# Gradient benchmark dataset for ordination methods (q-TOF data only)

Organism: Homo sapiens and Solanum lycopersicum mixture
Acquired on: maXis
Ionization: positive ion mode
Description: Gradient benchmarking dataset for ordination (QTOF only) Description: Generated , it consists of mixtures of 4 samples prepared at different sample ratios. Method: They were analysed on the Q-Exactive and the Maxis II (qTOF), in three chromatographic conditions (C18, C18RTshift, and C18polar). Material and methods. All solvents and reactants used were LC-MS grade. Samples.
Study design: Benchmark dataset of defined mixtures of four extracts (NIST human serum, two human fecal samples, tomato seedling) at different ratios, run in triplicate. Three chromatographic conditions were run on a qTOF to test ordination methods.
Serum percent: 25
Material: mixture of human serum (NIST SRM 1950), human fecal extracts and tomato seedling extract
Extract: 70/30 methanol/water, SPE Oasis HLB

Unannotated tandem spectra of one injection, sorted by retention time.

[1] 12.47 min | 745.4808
m/z	intensité
135.1146	4.0
167.0708	4.0
183.0630	4.2
184.0420	3.9
184.0732	16.0
215.1773	3.9
233.1896	7.0
253.1090	4.6
262.2539	6.0
277.1799	4.0
319.2218	4.0
466.2367	3.9
491.2630	17.5
492.2686	7.1
495.2855	17.0
496.3033	8.0
550.5226	5.9
745.4860	100.0

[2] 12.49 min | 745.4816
m/z	intensité
97.0266	1.7
123.1181	1.5
184.0731	6.1
185.0453	1.9
203.0530	1.5
283.2405	1.5
307.2242	1.8
308.2301	2.8
311.2505	2.6
469.2786	1.5
473.3105	2.1
491.2621	27.1
492.2644	8.4
493.2575	1.5
495.2916	13.8
496.2997	4.0
550.5117	3.1
745.4843	100.0

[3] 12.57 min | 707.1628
m/z	intensité
184.0758	4.3
223.0624	5.4
225.0495	4.7
227.0393	3.9
285.0079	6.9
287.0169	3.9
299.0574	3.9
300.0575	3.8
301.0567	7.5
356.0716	3.7
357.0679	9.4
358.0664	5.3
359.0256	6.0
360.0305	4.3
361.0303	7.1
373.1043	4.5
495.2625	3.9
707.1681	100.0

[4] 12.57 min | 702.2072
m/z	intensité
184.0729	43.3
223.0639	40.9
224.0655	10.0
225.0448	19.1
281.0536	12.8
285.0094	33.6
297.0851	10.3
299.0624	45.4
300.0606	12.5
341.0160	13.8
355.0695	100.0
356.0703	35.0
357.0678	17.5
359.0284	36.1
360.0262	13.1
361.0255	10.9
371.1006	16.5
429.0890	19.5

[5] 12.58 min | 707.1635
m/z	intensité
223.0623	4.7
224.0675	3.0
225.0414	2.5
225.0595	2.3
285.0090	4.3
286.0122	2.1
287.0105	2.6
299.0619	5.6
300.0621	2.9
301.0600	3.9
355.0677	5.6
356.0702	7.0
357.0670	8.2
358.0643	2.7
359.0266	2.9
360.0290	2.2
361.0267	4.0
707.1678	100.0

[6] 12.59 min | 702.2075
m/z	intensité
167.0545	9.1
184.0720	10.6
223.0635	41.9
225.0437	23.7
281.0512	11.1
285.0087	33.9
297.0818	8.7
299.0618	48.7
300.0618	11.7
341.0197	11.9
355.0700	100.0
356.0707	29.2
357.0674	18.5
359.0284	47.1
360.0290	14.2
361.0265	8.0
371.1017	19.3
429.0880	17.7

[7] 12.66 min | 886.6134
m/z	intensité
149.1336	4.4
153.0898	6.1
177.1345	4.1
236.0944	4.1
323.2689	6.4
341.2852	23.9
357.2758	15.0
358.2794	10.1
372.2175	4.1
494.3258	100.0
495.3253	43.5
496.3293	8.2
771.5081	4.1
850.5893	4.5
884.6019	41.2
886.6196	6.0

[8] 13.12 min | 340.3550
m/z	intensité
79.0540	6.4
88.0748	7.4
93.0651	9.8
95.0842	12.0
100.0731	7.8
102.0852	6.1
109.0989	5.4
110.1052	7.1
111.0809	8.2
130.1027	5.5
135.1177	6.9
139.0980	8.4
144.1363	7.8
149.1318	9.1
237.2279	7.5
240.2362	6.7
338.3438	15.1
340.3553	100.0

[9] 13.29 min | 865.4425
m/z	intensité
323.2551	6.5
697.3626	4.2
697.4390	6.7
697.5364	100.0
698.5419	43.5
699.5467	11.5

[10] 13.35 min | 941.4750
m/z	intensité
415.2784	7.1
773.5696	100.0
774.4721	7.5
774.5215	29.2
774.5709	52.5
775.5749	20.6
895.4865	4.7
896.4760	5.7

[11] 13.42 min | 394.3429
m/z	intensité
134.0939	19.4
267.1182	5.6
268.1887	4.6
322.2548	23.7
394.3481	100.0

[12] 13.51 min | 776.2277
m/z	intensité
167.0552	8.5
223.0641	38.0
225.0434	16.1
281.0512	11.6
285.0088	32.7
286.0081	7.9
297.0830	10.3
299.0626	51.6
300.0635	13.7
341.0176	7.9
355.0703	100.0
356.0693	32.2
357.0688	22.1
359.0295	42.9
360.0285	14.4
371.1005	22.9
372.1036	8.5
429.0892	18.2

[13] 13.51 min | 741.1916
m/z	intensité
149.0429	19.2
167.0548	40.7
221.0842	11.3
225.0429	25.8
239.0944	29.2
281.0525	23.3
285.0133	8.7
299.0628	100.0
300.0641	24.9
301.0609	11.5
341.0177	10.7
344.9789	16.8
355.0723	14.1
359.0281	46.4
360.0290	16.2
361.0261	9.2
415.0380	21.3
416.0340	9.3

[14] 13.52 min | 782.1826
m/z	intensité
184.0737	29.0
223.0653	6.3
224.0663	3.3
225.0603	6.2
299.0645	4.7
300.0633	5.0
301.0609	5.6
355.0720	8.2
356.0692	8.5
357.0691	15.4
358.0717	8.1
359.0281	4.6
360.0280	3.7
361.0280	6.3
362.0248	3.5
373.0969	5.3
431.0887	3.5
782.1868	100.0

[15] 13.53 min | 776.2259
m/z	intensité
167.0550	10.2
223.0636	36.1
225.0439	16.5
281.0522	11.3
285.0095	26.7
297.0836	7.9
299.0622	50.8
300.0645	12.9
301.0617	7.3
341.0187	10.4
355.0703	100.0
356.0706	31.6
357.0676	16.7
359.0282	41.4
360.0299	11.8
371.1018	25.1
372.1019	7.8
429.0888	18.2

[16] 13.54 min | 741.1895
m/z	intensité
147.0652	11.6
149.0439	22.3
167.0552	36.1
221.0831	13.7
225.0428	26.2
239.0948	37.8
281.0506	23.5
285.0112	10.2
299.0620	100.0
300.0631	27.8
301.0612	12.6
341.0183	12.7
344.9765	19.1
355.0714	18.0
359.0286	62.3
360.0294	16.5
415.0369	24.0
416.0370	10.9

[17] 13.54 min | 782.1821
m/z	intensité
167.0568	4.2
184.0737	30.2
223.0636	5.1
225.0455	5.3
285.0106	6.5
287.0078	4.5
299.0607	8.7
300.0633	4.4
301.0620	8.8
355.0708	13.9
356.0710	9.4
357.0699	17.0
358.0691	8.3
359.0252	5.2
361.0258	7.5
373.0975	5.5
431.0903	4.8
782.1880	100.0

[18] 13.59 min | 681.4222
m/z	intensité
425.1483	17.7
439.2014	20.5
457.1810	19.8
481.2166	46.3
482.2251	17.0
495.2607	13.9
513.2405	100.0
514.2419	30.6
535.2984	32.4
536.2973	14.8
537.2740	51.4
538.2872	18.0
569.3024	84.0
570.3040	22.5
591.3572	24.1
625.3725	41.5
626.3685	26.7
681.4226	14.5

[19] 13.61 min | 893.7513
m/z	intensité
165.0913	34.4
166.0957	8.3
205.1236	5.4
429.3730	100.0
430.3776	32.7
431.3800	5.2

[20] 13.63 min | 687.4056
m/z	intensité
112.9996	1.4
190.9023	1.7
195.0034	2.0
481.2556	1.6
575.5076	3.2
576.5079	1.7
655.4607	1.4
685.4354	32.6
685.5461	7.4
687.4155	100.0

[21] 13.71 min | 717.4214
m/z	intensité
214.1305	8.8
228.1470	5.6
402.2846	23.1
416.3026	12.9
481.2474	8.5
497.2778	19.0
514.2522	5.3
591.3529	7.7
655.3894	6.1
661.4429	5.6
669.4046	100.0
670.4112	44.7
671.4243	14.6
687.3915	12.2
702.4035	95.9
703.4105	42.1
704.4087	14.4
717.4252	25.7

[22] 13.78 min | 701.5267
m/z	intensité
401.2662	100.0
402.2699	20.8
701.5324	70.1

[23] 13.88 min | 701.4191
m/z	intensité
125.0157	3.2
131.0665	3.1
159.1162	3.6
209.0804	2.4
251.1298	4.6
283.1626	2.5
321.2365	15.2
323.2593	2.8
401.2648	38.4
402.2690	13.2
537.3267	3.4
575.5018	3.5
699.5205	29.7
701.4294	100.0

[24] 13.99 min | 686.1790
m/z	intensité
135.1165	26.2
223.0628	95.2
225.0421	100.0
226.0409	20.6
263.2361	21.6
283.0442	22.3
297.1005	21.6
299.0009	22.3
299.0612	65.9
300.0702	27.6
311.2600	27.4
313.2848	22.5
355.0703	76.8
356.0758	26.7
429.0966	27.2
575.5157	75.9
683.4866	31.3
683.5240	49.9

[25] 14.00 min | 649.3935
m/z	intensité
175.1109	15.4
209.0847	6.4
307.1125	19.2
331.1070	24.7
363.1725	37.0
387.1716	85.3
388.1769	31.8
419.2320	12.0
425.1517	11.0
481.2111	29.8
482.2257	6.8
495.2643	21.8
537.2738	100.0
538.2806	27.6
593.3406	44.2
594.3370	23.2
647.4239	21.1
649.3998	33.6

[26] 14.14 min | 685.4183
m/z	intensité
111.0427	42.6
137.0573	42.1
195.0989	43.1
267.1151	43.1
275.1990	45.9
311.3117	44.0
331.2622	57.9
337.1663	41.1
391.2166	37.3
575.5097	40.2
683.5240	100.0

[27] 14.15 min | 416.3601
m/z	intensité
150.0679	20.4
151.0750	100.0
152.0795	16.4
177.0908	6.7
191.1071	24.9
192.1104	4.7
416.3660	15.0

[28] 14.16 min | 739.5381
m/z	intensité
181.0843	8.7
461.2303	5.7
461.2843	49.0
462.2895	19.1
511.2552	14.5
513.2460	6.3
535.2929	5.8
568.3189	10.7
591.3547	6.9
623.3751	8.8
637.5123	6.0
647.4166	36.2
648.3819	5.7
648.4396	10.3
679.4578	5.6
681.4388	9.0
737.5411	5.4
739.5469	100.0

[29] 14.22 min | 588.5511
m/z	intensité
113.0561	11.2
267.1228	9.6
289.9196	10.8
331.9537	10.2
422.2308	10.0
558.0155	41.0
586.0475	16.3
588.5523	100.0

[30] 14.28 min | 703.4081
m/z	intensité
181.0844	7.8
277.0727	6.9
301.2467	7.1
360.2392	9.5
439.2026	7.7
483.2214	17.6
631.3370	7.9
645.3664	21.1
669.3656	6.6
671.2834	8.3
671.3827	100.0
672.3860	47.2
673.3903	9.2
685.4113	14.5
686.4045	10.4
701.4288	37.9
701.5433	7.7
703.4152	34.9

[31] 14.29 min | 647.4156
m/z	intensité
347.1371	5.0
403.2019	4.9
423.1712	15.1
479.2332	44.9
480.2375	13.8
481.2314	4.3
535.2963	100.0
536.3014	32.0
537.2982	4.4
591.3598	88.1
592.3636	34.5
593.3656	8.2
647.4221	64.0

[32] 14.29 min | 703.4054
m/z	intensité
483.2242	8.4
631.3130	4.4
645.3722	18.3
646.3749	4.9
671.3844	100.0
672.3851	40.0
673.3969	6.8
685.4058	7.1
686.4028	4.2
701.4288	19.8
703.4053	18.5

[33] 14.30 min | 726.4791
m/z	intensité
195.1378	9.3
495.2650	10.5
496.2725	6.2
535.2974	17.2
549.3120	8.7
551.3061	6.9
591.3600	39.4
592.3616	17.1
593.3600	7.9
605.3815	6.5
608.3928	9.2
647.3537	6.1
647.4226	100.0
648.4224	53.1
649.4324	5.8
683.4321	10.0
685.4363	41.6
686.4321	28.6

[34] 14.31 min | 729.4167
m/z	intensité
195.1370	3.4
213.1110	2.4
255.1578	2.4
363.1685	2.7
487.3995	2.8
535.2893	6.0
536.3046	5.8
591.3654	14.2
592.3524	6.7
647.4250	30.3
648.4203	18.7
649.4285	7.5
664.4336	2.5
683.4189	7.9
684.4374	4.4
685.4369	20.0
686.4344	16.9
729.4249	100.0

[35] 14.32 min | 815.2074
m/z	intensité
149.0442	10.4
167.0565	15.6
221.0876	10.5
225.0437	18.2
239.0961	56.5
240.0991	9.6
241.0933	8.2
281.0519	11.3
285.0094	25.9
299.0619	51.5
300.0573	9.8
301.0629	9.1
344.9772	14.0
355.0696	100.0
356.0708	34.1
357.0645	12.7
359.0306	22.8
415.0337	14.4

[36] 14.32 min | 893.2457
m/z	intensité
167.0545	12.0
223.0634	21.9
225.0460	12.6
239.0954	20.8
281.0504	11.2
285.0098	24.2
299.0604	51.3
300.0619	13.9
355.0701	100.0
356.0688	39.1
357.0676	19.5
359.0291	42.9
360.0302	14.6
371.1045	17.9
372.1011	11.2
415.0348	11.3
429.0857	17.9
430.0830	17.5

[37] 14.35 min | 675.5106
m/z	intensité
117.9599	7.0
189.0756	6.2
234.1545	5.9
277.2582	6.9
295.2729	7.4
321.2431	25.1
322.2404	9.1
335.2148	7.5
377.2222	8.1
377.2665	100.0
378.2594	11.8
401.2729	8.1
511.2583	7.2
549.3163	6.3
565.3074	6.5
590.4595	8.9
672.5483	18.0
673.5250	9.5

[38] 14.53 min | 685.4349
m/z	intensité
119.0831	2.5
282.2784	2.2
311.1604	2.9
339.2759	2.8
371.1559	2.1
682.5782	2.2
683.5337	3.4
685.4371	100.0

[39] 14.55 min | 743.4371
m/z	intensité
123.0416	5.9
194.0938	7.4
313.2024	5.1
495.2650	4.8
685.4471	4.5
702.3889	15.4
703.4042	7.6
741.4483	10.5
743.4393	100.0

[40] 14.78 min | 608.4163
m/z	intensité
123.0374	7.8
181.0872	5.3
261.2152	5.7
295.1295	5.3
415.1932	5.3
438.1931	5.3
608.4168	100.0

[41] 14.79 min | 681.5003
m/z	intensité
401.2079	5.4
401.2658	100.0
402.2691	13.0
549.3133	4.3
551.3371	4.3
681.5041	61.7

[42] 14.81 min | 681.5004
m/z	intensité
125.0201	5.3
401.2671	100.0
402.2690	30.3
403.2778	5.1
681.5084	89.0

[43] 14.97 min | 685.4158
m/z	intensité
179.0709	88.3
181.0831	100.0
267.1284	89.2
324.2532	71.2
629.5140	73.9
683.5335	86.5

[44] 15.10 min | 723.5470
m/z	intensité
223.0901	3.1
319.1397	3.4
323.1599	3.1
361.2724	9.8
362.2758	4.4
381.3069	4.4
439.2152	3.3
440.1598	3.2
445.2920	31.1
495.2645	3.2
551.3281	7.3
552.3359	3.1
607.3998	4.3
663.5311	3.7
685.4366	56.3
686.4378	12.3
721.5167	6.6
723.5554	100.0

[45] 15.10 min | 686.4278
m/z	intensité
325.1636	100.0
381.1961	86.2

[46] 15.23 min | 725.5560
m/z	intensité
363.2900	7.9
495.2648	4.6
685.4357	100.0
686.4408	33.9
687.4543	5.5

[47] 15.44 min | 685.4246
m/z	intensité
401.2650	6.6
402.2661	2.1
403.2840	4.6
683.5163	7.4
685.4340	100.0

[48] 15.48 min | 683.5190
m/z	intensité
223.0651	6.2
238.1416	5.6
401.2642	100.0
402.2730	18.8
403.2787	25.2
404.2821	7.2
551.3171	8.6
623.4904	6.3
683.5267	72.1

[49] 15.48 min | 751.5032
m/z	intensité
176.0332	5.0
204.0542	5.2
251.0893	5.0
367.2067	7.3
401.2652	38.0
402.2652	11.2
403.2813	19.2
683.5202	100.0
684.5234	31.9
685.5399	11.5

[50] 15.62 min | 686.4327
m/z	intensité
193.0850	2.3
251.1259	2.5
401.2680	5.3
402.2689	3.1
683.5112	4.9
684.5298	2.3
686.4390	100.0

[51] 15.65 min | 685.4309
m/z	intensité
683.5607	0.5
685.4324	100.0

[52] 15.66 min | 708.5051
m/z	intensité
439.1992	18.3
440.2047	8.0
495.2658	88.5
496.2664	28.5
497.2780	4.3
551.3265	100.0
552.3316	34.5
553.3395	6.9
607.2921	4.0
607.3886	67.9
608.3962	25.4
609.3983	7.9
663.4517	42.8
664.4571	20.0
665.4553	4.5

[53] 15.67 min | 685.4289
m/z	intensité
685.4344	100.0

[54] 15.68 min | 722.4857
m/z	intensité
439.1974	4.2
495.2647	22.4
496.2633	9.8
551.3286	17.1
552.3361	6.7
607.3913	13.6
608.3946	4.3
663.4532	10.7
685.4344	100.0

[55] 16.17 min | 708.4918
m/z	intensité
251.1288	4.0
439.2011	26.4
440.2042	8.6
495.2657	100.0
496.2711	32.7
551.3289	98.3
552.3384	28.8
553.3318	7.4
575.5175	4.3
607.3965	66.5
608.3934	29.4
609.3970	9.3
663.4550	42.5
664.4552	27.6
665.4778	7.9

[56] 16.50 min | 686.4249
m/z	intensité
237.1116	83.0
279.1523	89.0
335.2148	92.0
401.2723	100.0
620.4206	86.0
683.5890	95.0

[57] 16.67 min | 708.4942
m/z	intensité
123.0400	6.4
195.0918	6.4
309.1705	5.8
383.1360	5.8
439.2049	19.3
495.2604	73.9
496.2684	29.2
497.2701	8.2
551.3267	100.0
552.3312	37.3
553.3261	7.0
597.4794	4.6
607.3944	71.2
608.3873	36.3
609.4009	6.8
663.4517	37.2
664.4518	23.3
665.4637	8.6

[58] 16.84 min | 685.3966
m/z	intensité
169.1176	57.9
237.1097	100.0
249.1376	57.9
353.1145	66.2
355.1470	60.9
391.1456	66.9
683.3536	82.7
